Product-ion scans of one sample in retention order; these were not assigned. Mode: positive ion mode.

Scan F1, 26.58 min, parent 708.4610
708.461 <999>

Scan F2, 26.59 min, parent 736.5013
309.279 <56> 310.282 <17> 736.500 <999>

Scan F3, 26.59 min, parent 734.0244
309.278 <999> 310.281 <223> 734.021 <58>

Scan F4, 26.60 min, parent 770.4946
736.501 <999> 737.003 <879> 737.504 <447> 738.004 <140> 738.506 <41>

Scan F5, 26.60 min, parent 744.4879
90.977 <26> 226.951 <27> 265.961 <48> 309.277 <29> 708.462 <127> 708.962 <102> 709.466 <56> 709.967 <29> 744.488 <999>

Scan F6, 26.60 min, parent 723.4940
309.278 <22> 721.500 <19> 723.493 <999>

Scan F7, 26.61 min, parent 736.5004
309.279 <68> 310.282 <16> 736.501 <999>

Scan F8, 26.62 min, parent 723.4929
283.263 <21> 309.279 <29> 686.953 <10> 723.493 <999>

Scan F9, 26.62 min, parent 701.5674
90.976 <28> 226.951 <57> 233.076 <16> 631.466 <56> 632.468 <39> 701.567 <999>

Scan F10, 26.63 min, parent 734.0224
69.070 <49> 309.279 <999> 310.282 <229> 734.023 <65>

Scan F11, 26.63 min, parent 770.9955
736.500 <999> 737.001 <867> 737.503 <460> 738.004 <142>

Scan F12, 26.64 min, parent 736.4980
309.278 <74> 310.282 <17> 736.500 <999>

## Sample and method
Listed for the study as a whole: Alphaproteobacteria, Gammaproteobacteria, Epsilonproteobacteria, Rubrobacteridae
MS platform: maXis
Study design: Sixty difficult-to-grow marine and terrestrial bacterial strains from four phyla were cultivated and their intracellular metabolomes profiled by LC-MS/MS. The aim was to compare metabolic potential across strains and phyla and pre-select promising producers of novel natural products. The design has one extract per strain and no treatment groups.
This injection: material: bacterial cells; extract: acetone extract of biomass; method: C18 reversed phase, positive ESI, maXis QToF
Data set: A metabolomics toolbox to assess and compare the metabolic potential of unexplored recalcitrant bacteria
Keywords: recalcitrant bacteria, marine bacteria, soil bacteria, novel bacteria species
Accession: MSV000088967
